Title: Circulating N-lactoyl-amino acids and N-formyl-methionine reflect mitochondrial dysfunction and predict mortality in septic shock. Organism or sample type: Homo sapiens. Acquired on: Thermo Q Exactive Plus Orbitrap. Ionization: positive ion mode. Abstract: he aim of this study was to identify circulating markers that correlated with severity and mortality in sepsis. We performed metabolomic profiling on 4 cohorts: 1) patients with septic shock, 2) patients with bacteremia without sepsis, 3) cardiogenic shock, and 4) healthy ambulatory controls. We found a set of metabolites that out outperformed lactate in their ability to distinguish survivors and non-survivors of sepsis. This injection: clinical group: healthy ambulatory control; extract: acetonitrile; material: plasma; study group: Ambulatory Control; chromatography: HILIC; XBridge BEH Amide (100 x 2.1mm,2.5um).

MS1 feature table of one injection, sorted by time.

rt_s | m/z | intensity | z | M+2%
94 | 764.522 | 4.6e5 | 1 | -
94 | 740.522 | 4.6e5 | 1 | -
94 | 90.289 | 4.4e5 | - | -
94 | 726.542 | 4.4e5 | 1 | -
94 | 728.522 | 3.4e5 | 1 | -
94 | 87.621 | 3.1e5 | - | -
94 | 431.315 | 2.8e5 | - | -
94 | 81.169 | 2.6e5 | - | -
94 | 610.430 | 2.5e5 | - | -
94 | 752.522 | 2.2e5 | - | -
94 | 824.650 | 2.0e5 | - | -
94 | 716.558 | 1.7e5 | - | -
94 | 169.133 | 1.5e5 | - | -
94 | 82.506 | 1.4e5 | - | -
94 | 196.647 | 1.3e5 | - | -
95 | 746.603 | 1.1e6 | 1 | -
95 | 130.065 | 9.7e5 | - | -
95 | 175.086 | 8.0e5 | - | -
95 | 816.621 | 7.3e5 | 1 | 28
95 | 326.378 | 6.4e5 | - | -
95 | 704.523 | 5.8e5 | 1 | -
95 | 716.522 | 5.5e5 | - | -
95 | 388.153 | 5.0e5 | - | -
95 | 137.071 | 4.8e5 | - | -
95 | 720.553 | 4.4e5 | - | -
95 | 718.573 | 4.4e5 | 1 | -
95 | 742.538 | 3.6e5 | 1 | -
95 | 81.393 | 3.4e5 | - | -
95 | 84.730 | 2.6e5 | - | -
95 | 700.527 | 2.4e5 | - | -
95 | 196.084 | 2.4e5 | - | -
95 | 189.890 | 2.2e5 | - | -
95 | 191.081 | 2.0e5 | - | -
95 | 718.536 | 1.9e5 | - | -
95 | 185.077 | 1.6e5 | - | -
95 | 81.617 | 1.3e5 | - | -
96 | 114.091 | 1.1e6 | 1 | -
96 | 758.626 | 1.1e6 | 1 | -
96 | 329.232 | 6.7e5 | - | -
96 | 772.618 | 4.6e5 | 1 | -
96 | 776.580 | 4.5e5 | - | -
96 | 153.127 | 4.0e5 | - | -
96 | 596.415 | 3.8e5 | - | -
96 | 86.096 | 3.4e5 | - | -
96 | 775.567 | 3.4e5 | - | -
96 | 143.107 | 3.3e5 | - | -
96 | 184.067 | 2.9e5 | - | -
96 | 203.081 | 2.9e5 | - | -
96 | 798.563 | 2.8e5 | - | -
96 | 720.587 | 2.2e5 | - | -
96 | 595.492 | 1.3e5 | - | -
96 | 315.160 | 9.0e4 | - | -
97 | 401.345 | 1.1e6 | - | -
97 | 398.326 | 1.1e6 | - | -
97 | 214.053 | 1.1e6 | - | -
97 | 732.606 | 7.9e5 | 1 | -
97 | 199.108 | 6.3e5 | - | -
97 | 256.300 | 6.1e5 | - | -
97 | 197.128 | 6.1e5 | - | -
97 | 647.512 | 5.2e5 | 1 | -
97 | 799.667 | 5.0e5 | - | -
97 | 627.534 | 5.0e5 | 1 | -
97 | 396.311 | 4.4e5 | - | -
97 | 810.661 | 3.5e5 | - | -
97 | 661.527 | 3.4e5 | - | -
97 | 356.261 | 3.2e5 | - | -
97 | 887.563 | 2.8e5 | - | -
97 | 725.558 | 2.5e5 | - | -
97 | 414.357 | 2.3e5 | - | -
97 | 842.636 | 2.3e5 | - | -
97 | 906.599 | 1.9e5 | - | -
97 | 592.469 | 1.8e5 | - | -
97 | 221.092 | 1.8e5 | - | -
97 | 136.076 | 1.5e5 | - | -
97 | 773.654 | 1.5e5 | - | -
97 | 717.556 | 1.4e5 | - | -
97 | 167.106 | 1.4e5 | - | -
98 | 372.311 | 8.5e5 | - | -
98 | 105.037 | 5.6e5 | - | -
98 | 394.295 | 4.9e5 | - | -
98 | 506.360 | 4.6e5 | - | -
98 | 552.402 | 4.4e5 | 1 | -
98 | 436.254 | 4.4e5 | - | -
98 | 316.111 | 3.4e5 | - | -
98 | 494.360 | 2.4e5 | - | -
98 | 125.071 | 2.3e5 | - | -
98 | 227.139 | 1.7e5 | - | -
98 | 152.070 | 1.2e5 | - | -
100 | 572.371 | 6.2e5 | 1 | -
100 | 130.086 | 3.4e5 | - | -
100 | 330.246 | 2.3e5 | - | -
100 | 844.653 | 2.3e5 | - | -
100 | 158.117 | 2.2e5 | - | -
100 | 156.102 | 1.7e5 | - | -
100 | 300.134 | 1.7e5 | - | -
100 | 200.997 | 1.3e5 | - | -
100 | 128.107 | 1.1e5 | - | -
100 | 166.086 | 9.3e4 | - | -
100 | 185.030 | 9.3e4 | - | -
101 | 550.387 | 1.0e6 | 1 | -
101 | 358.295 | 5.8e5 | - | -
101 | 538.386 | 5.1e5 | 1 | -
101 | 466.329 | 4.5e5 | - | -
101 | 285.124 | 3.5e5 | - | -
101 | 369.351 | 8.9e4 | - | -
102 | 548.370 | 1.1e6 | 1 | -
102 | 582.423 | 8.1e5 | - | -
102 | 566.321 | 4.8e5 | - | -
102 | 580.409 | 4.6e5 | - | -
102 | 536.371 | 4.3e5 | - | -
102 | 271.242 | 3.8e5 | - | -
102 | 602.391 | 3.3e5 | - | -
102 | 131.090 | 2.9e5 | - | -
102 | 464.312 | 2.6e5 | - | -
102 | 562.328 | 2.5e5 | - | -
102 | 507.363 | 1.7e5 | - | -
102 | 502.330 | 1.3e5 | - | -
102 | 500.321 | 1.1e5 | - | -
102 | 117.102 | 9.5e4 | - | -
103 | 356.279 | 9.4e5 | 1 | -
103 | 98.984 | 5.4e5 | - | -
103 | 438.297 | 5.2e5 | - | -
103 | 478.329 | 4.1e5 | - | -
103 | 528.310 | 3.8e5 | - | -
103 | 104.105 | 2.2e5 | - | -
103 | 130.083 | 2.1e5 | - | -
103 | 560.311 | 1.7e5 | - | -
103 | 490.374 | 1.2e5 | - | -
103 | 519.939 | 8.5e4 | - | -
104 | 508.340 | 1.1e6 | 1 | -
104 | 104.107 | 8.3e5 | - | -
104 | 578.392 | 8.1e5 | 1 | -
104 | 124.083 | 5.3e5 | - | -
104 | 302.214 | 3.1e5 | - | -
104 | 366.263 | 2.6e5 | - | -
104 | 495.967 | 2.4e5 | - | -
104 | 504.346 | 1.5e5 | - | -
104 | 124.334 | 1.5e5 | - | -
105 | 504.309 | 4.2e5 | - | -
105 | 87.398 | 2.6e5 | - | -
107 | 144.102 | 1.0e6 | - | -
107 | 184.060 | 2.2e5 | - | -
107 | 780.455 | 1.6e5 | - | -
107 | 132.102 | 1.5e5 | - | -
108 | 195.113 | 3.4e5 | - | -
108 | 101.072 | 2.6e5 | - | -
108 | 330.264 | 2.3e5 | - | -
108 | 500.276 | 2.2e5 | - | -
108 | 492.308 | 1.5e5 | - | -
108 | 727.574 | 1.4e5 | - | -
108 | 784.640 | 6.7e4 | - | -
108 | 775.602 | 5.7e4 | - | -
109 | 424.342 | 8.8e5 | - | -
109 | 249.097 | 8.0e5 | 1 | -
109 | 436.254 | 3.1e5 | - | -
109 | 904.591 | 2.7e5 | - | -
109 | 182.069 | 2.3e5 | - | -
109 | 145.076 | 2.2e5 | - | -
109 | 157.050 | 2.0e5 | - | -
109 | 294.155 | 2.0e5 | - | -
109 | 78.173 | 1.9e5 | - | -
109 | 266.123 | 1.8e5 | - | -
109 | 157.076 | 1.6e5 | - | -
109 | 627.534 | 1.5e5 | - | -
109 | 185.044 | 1.5e5 | - | -
109 | 760.640 | 1.4e5 | - | -
109 | 203.091 | 1.4e5 | - | -
109 | 139.003 | 1.2e5 | - | -
109 | 717.589 | 1.2e5 | - | -
109 | 124.051 | 9.9e4 | - | -
109 | 706.585 | 9.6e4 | - | -
109 | 153.127 | 9.2e4 | - | -
109 | 131.052 | 9.1e4 | - | -
109 | 873.772 | 9.0e4 | - | -
109 | 845.656 | 7.9e4 | - | -
109 | 78.285 | 7.9e4 | - | -
109 | 149.071 | 7.8e4 | - | -
109 | 464.284 | 7.8e4 | - | -
109 | 95.085 | 6.7e4 | - | -
109 | 329.671 | 5.3e4 | - | -
110 | 400.342 | 9.7e5 | - | -
110 | 126.091 | 7.0e5 | - | -
110 | 676.546 | 6.6e5 | 1 | -
110 | 673.528 | 3.2e5 | - | -
110 | 490.291 | 1.9e5 | - | -
110 | 378.112 | 1.5e5 | - | -
110 | 111.055 | 1.4e5 | - | -
110 | 408.179 | 1.4e5 | - | -
110 | 647.511 | 1.4e5 | 1 | -
110 | 203.055 | 1.4e5 | - | -
110 | 476.276 | 1.4e5 | - | -
110 | 815.691 | 1.0e5 | - | -
110 | 124.076 | 1.0e5 | - | -
110 | 224.128 | 8.7e4 | - | -
110 | 356.262 | 8.7e4 | - | -
110 | 477.280 | 8.6e4 | - | -
110 | 898.784 | 8.3e4 | 1 | -
110 | 817.625 | 8.0e4 | - | -
110 | 772.618 | 7.9e4 | - | -
110 | 187.133 | 7.4e4 | - | -
110 | 386.326 | 7.2e4 | - | -
110 | 358.277 | 7.1e4 | - | -
110 | 329.005 | 6.5e4 | - | -
110 | 465.286 | 5.8e4 | - | -
110 | 184.097 | 4.8e4 | - | -
111 | 218.092 | 8.6e5 | 1 | -
111 | 141.102 | 3.1e5 | - | -
111 | 72.081 | 2.8e5 | - | -
111 | 230.084 | 1.8e5 | - | -
111 | 394.295 | 1.5e5 | - | -
111 | 396.311 | 1.2e5 | - | -
111 | 122.058 | 1.1e5 | - | -
111 | 298.155 | 1.0e5 | - | -
111 | 100.623 | 8.2e4 | - | -
111 | 99.532 | 7.2e4 | - | -
111 | 170.071 | 6.6e4 | - | -
111 | 271.151 | 6.5e4 | - | -
111 | 82.065 | 6.1e4 | - | -
111 | 193.035 | 5.3e4 | - | -
113 | 372.310 | 2.6e5 | - | -
113 | 874.784 | 2.0e5 | 1 | -
113 | 86.060 | 1.9e5 | - | -
113 | 271.079 | 1.9e5 | - | -
113 | 115.050 | 1.6e5 | - | -
113 | 872.769 | 1.3e5 | - | -
113 | 181.064 | 1.2e5 | - | -
113 | 195.051 | 1.2e5 | - | -
113 | 181.081 | 1.0e5 | - | -
113 | 585.260 | 7.9e4 | - | -
113 | 109.101 | 6.6e4 | - | -
113 | 333.075 | 6.4e4 | - | -
113 | 541.368 | 6.4e4 | - | -
113 | 723.540 | 6.1e4 | - | -
113 | 902.814 | 5.9e4 | - | -
113 | 258.156 | 5.6e4 | - | -
113 | 286.127 | 5.0e4 | - | -
113 | 181.097 | 4.9e4 | - | -
113 | 107.086 | 4.7e4 | - | -
113 | 118.065 | 4.7e4 | - | -
114 | 185.103 | 2.6e5 | - | -
114 | 100.042 | 2.4e5 | - | -
114 | 100.065 | 1.7e5 | - | -
114 | 201.025 | 1.5e5 | - | -
114 | 358.295 | 1.4e5 | - | -
114 | 725.557 | 1.2e5 | 1 | -
114 | 144.982 | 1.0e5 | - | -
114 | 197.001 | 9.2e4 | - | -
114 | 494.361 | 9.2e4 | - | -
114 | 412.306 | 9.0e4 | - | -
114 | 190.090 | 8.5e4 | - | -
114 | 235.080 | 8.3e4 | - | -
114 | 222.098 | 6.8e4 | - | -
114 | 804.550 | 6.6e4 | - | -
114 | 155.107 | 6.0e4 | - | -
114 | 452.277 | 5.8e4 | - | -
114 | 819.640 | 5.0e4 | - | -
114 | 801.681 | 4.7e4 | - | -
115 | 173.071 | 2.3e5 | - | -
115 | 182.081 | 1.1e5 | - | -
115 | 552.403 | 8.0e4 | - | -
115 | 188.128 | 7.3e4 | - | -
115 | 848.768 | 6.3e4 | - | -
115 | 132.044 | 5.7e4 | - | -
115 | 915.810 | 5.4e4 | - | -
116 | 178.090 | 2.9e5 | - | -
116 | 158.060 | 1.5e5 | - | -
116 | 119.090 | 1.1e5 | - | -
116 | 582.296 | 1.1e5 | - | -
116 | 227.139 | 9.8e4 | - | -
116 | 178.035 | 6.0e4 | - | -
116 | 162.058 | 5.1e4 | - | -
116 | 561.316 | 4.7e4 | - | -
116 | 96.044 | 4.3e4 | - | -
116 | 272.245 | 4.1e4 | - | -
117 | 195.123 | 3.6e5 | - | -
117 | 168.065 | 1.1e5 | - | -
117 | 176.090 | 8.4e4 | - | -
117 | 161.018 | 8.4e4 | - | -
117 | 138.066 | 6.1e4 | - | -
117 | 348.101 | 6.0e4 | - | -
117 | 141.066 | 5.5e4 | - | -
117 | 256.263 | 5.3e4 | - | -
117 | 133.101 | 5.0e4 | - | -
117 | 216.069 | 4.7e4 | - | -
119 | 562.327 | 2.7e5 | 1 | -
119 | 876.799 | 1.2e5 | 1 | -
119 | 559.299 | 1.0e5 | - | -
119 | 256.175 | 8.8e4 | - | -
119 | 205.086 | 8.6e4 | - | -
119 | 151.079 | 8.5e4 | - | -
119 | 344.228 | 8.3e4 | - | -
119 | 148.039 | 8.2e4 | - | -
119 | 590.322 | 7.6e4 | - | -
119 | 122.096 | 6.3e4 | - | -
119 | 304.230 | 5.2e4 | - | -
120 | 566.321 | 4.0e5 | 1 | -
120 | 142.086 | 4.0e5 | - | -
120 | 239.149 | 2.7e5 | - | -
120 | 169.035 | 2.0e5 | - | -
120 | 560.311 | 1.7e5 | - | -
120 | 154.086 | 1.3e5 | - | -
120 | 300.200 | 1.3e5 | - | -
120 | 388.254 | 9.0e4 | - | -
120 | 183.065 | 8.6e4 | - | -
120 | 228.232 | 5.4e4 | - | -
120 | 209.128 | 4.7e4 | - | -
121 | 165.066 | 1.4e5 | - | -
121 | 81.045 | 1.3e5 | - | -
121 | 337.142 | 1.0e5 | - | -
121 | 507.364 | 7.6e4 | - | -
121 | 479.335 | 7.2e4 | - | -
121 | 476.306 | 6.8e4 | - | -
121 | 147.055 | 6.5e4 | - | -
121 | 296.135 | 5.4e4 | - | -
121 | 604.408 | 5.3e4 | - | -
121 | 87.055 | 4.4e4 | - | -
122 | 243.182 | 5.9e5 | 1 | -
122 | 207.110 | 4.8e5 | 1 | -
122 | 151.096 | 2.7e5 | - | -
122 | 602.392 | 1.7e5 | 1 | -
122 | 583.427 | 1.5e5 | - | -
122 | 223.084 | 1.0e5 | - | -
122 | 227.175 | 7.3e4 | - | -
122 | 432.281 | 7.3e4 | - | -
122 | 113.071 | 6.4e4 | - | -
122 | 585.266 | 5.2e4 | - | -
122 | 197.092 | 5.0e4 | - | -
122 | 220.097 | 4.8e4 | - | -
122 | 202.144 | 4.6e4 | - | -
123 | 125.107 | 4.2e5 | - | -
123 | 414.336 | 1.8e5 | - | -
123 | 230.186 | 1.3e5 | - | -
123 | 168.123 | 8.0e4 | - | -
123 | 173.129 | 7.7e4 | - | -
123 | 298.097 | 5.2e4 | - | -
123 | 303.218 | 5.1e4 | - | -
123 | 140.069 | 5.0e4 | - | -
123 | 332.106 | 5.0e4 | - | -
123 | 901.803 | 5.0e4 | - | -
123 | 76.076 | 4.5e4 | - | -
125 | 143.118 | 2.3e5 | - | -
125 | 904.590 | 1.4e5 | - | -
125 | 79.021 | 1.4e5 | - | -
125 | 186.126 | 1.3e5 | - | -
125 | 244.191 | 1.3e5 | - | -
125 | 178.086 | 5.5e4 | - | -
125 | 217.107 | 5.1e4 | - | -
125 | 211.144 | 4.2e4 | - | -
126 | 151.061 | 8.9e4 | - | -
126 | 410.217 | 7.8e4 | - | -
126 | 313.153 | 4.2e4 | - | -
127 | 116.071 | 6.6e5 | - | -
127 | 230.084 | 3.2e5 | 1 | -
127 | 212.118 | 2.6e5 | - | -
127 | 187.132 | 1.0e5 | - | -
127 | 155.081 | 9.9e4 | - | -
127 | 137.063 | 9.5e4 | - | -
127 | 166.086 | 7.3e4 | - | -
127 | 126.066 | 5.3e4 | - | -
127 | 250.093 | 4.8e4 | - | -
127 | 360.225 | 4.6e4 | - | -
128 | 104.107 | 3.3e5 | - | -
128 | 345.283 | 1.3e5 | - | -
128 | 226.180 | 1.3e5 | - | -
128 | 780.455 | 1.2e5 | 1 | -
128 | 410.326 | 8.4e4 | - | -
128 | 628.537 | 5.8e4 | - | -
128 | 316.238 | 4.8e4 | - | -
129 | 75.055 | 2.4e5 | - | -
129 | 174.112 | 9.6e4 | - | -
129 | 230.140 | 7.0e4 | - | -
129 | 194.093 | 6.2e4 | - | -
131 | 481.348 | 3.6e5 | - | -
131 | 123.047 | 3.4e5 | - | -
131 | 72.081 | 2.0e5 | - | -
131 | 135.047 | 1.1e5 | - | -
131 | 318.134 | 9.6e4 | - | -
131 | 341.252 | 9.4e4 | - | -
131 | 209.117 | 6.6e4 | - | -
131 | 105.110 | 5.9e4 | - | -
131 | 157.975 | 5.5e4 | - | -
131 | 220.060 | 5.1e4 | - | -
132 | 116.071 | 1.0e6 | - | -
132 | 496.310 | 9.2e5 | - | -
132 | 570.356 | 4.7e5 | - | -
132 | 104.071 | 3.9e5 | - | -
132 | 520.308 | 2.5e5 | - | -
132 | 497.305 | 2.2e5 | - | -
132 | 207.051 | 1.4e5 | - | -
132 | 153.059 | 1.4e5 | - | -
132 | 99.044 | 6.3e4 | - | -
132 | 331.267 | 6.2e4 | - | -
132 | 71.073 | 5.7e4 | - | -
132 | 467.332 | 5.2e4 | - | -
132 | 140.011 | 5.2e4 | - | -
132 | 118.068 | 5.0e4 | - | -
132 | 110.060 | 4.7e4 | - | -
133 | 550.387 | 2.0e5 | 1 | -
133 | 154.063 | 1.8e5 | - | -
133 | 512.360 | 1.3e5 | - | -
